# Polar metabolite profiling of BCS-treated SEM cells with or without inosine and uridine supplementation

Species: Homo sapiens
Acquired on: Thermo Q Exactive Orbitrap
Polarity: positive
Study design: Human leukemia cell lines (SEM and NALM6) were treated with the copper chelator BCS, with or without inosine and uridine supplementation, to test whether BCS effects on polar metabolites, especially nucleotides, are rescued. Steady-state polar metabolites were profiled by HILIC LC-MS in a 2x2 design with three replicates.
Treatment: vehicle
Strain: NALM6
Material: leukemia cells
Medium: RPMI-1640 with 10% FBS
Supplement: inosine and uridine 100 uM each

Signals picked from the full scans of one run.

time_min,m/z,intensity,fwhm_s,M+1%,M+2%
11.83,404.025,6.7e4,13,-,-
11.83,404.048,6.1e4,12,-,-
11.83,254.084,5.7e4,25,-,-
11.83,383.062,5.3e4,8,-,-
11.83,248.040,5.1e4,12,-,-
11.83,280.100,5.0e4,32,-,-
11.85,709.790,6.7e5,81,-,-
11.85,382.078,3.1e5,18,-,-
11.85,405.044,2.5e5,15,-,-
11.85,618.572,9.6e4,9,-,-
11.85,381.082,8.6e4,19,-,-
11.85,516.120,6.4e4,44,-,-
11.85,578.136,5.3e4,11,-,-
11.87,823.595,1.4e5,18,-,-
11.87,993.907,1.3e5,40,-,-
11.87,823.929,9.1e4,24,-,-
11.87,427.026,8.8e4,13,-,-
11.87,233.027,7.8e4,40,-,-
11.87,370.097,6.4e4,13,-,-
11.87,383.217,5.3e4,43,-,-
11.89,993.105,8.8e4,40,-,-
11.89,384.295,7.2e4,109,-,-
11.89,351.055,5.1e4,6,-,-
11.91,278.086,2.1e5,6,-,-
11.91,215.081,1.5e5,21,-,-
11.91,293.098,6.9e4,12,-,-
11.91,250.092,6.2e4,12,-,-
11.91,191.066,5.1e4,24,-,-
11.93,828.423,4.5e5,20,-,-
11.93,827.755,2.1e5,20,80,-
11.93,302.243,1.6e5,223,-,-
11.93,304.023,1.1e5,20,-,-
11.93,286.248,1.1e5,155,-,-
11.93,823.427,8.1e4,19,-,-
11.93,320.001,6.2e4,14,-,-
11.95,828.089,6.2e5,29,-,-
11.95,463.071,1.2e5,19,-,-
11.95,284.991,9.0e4,21,-,-
11.95,181.991,8.4e4,31,-,-
11.95,502.243,5.8e4,27,-,-
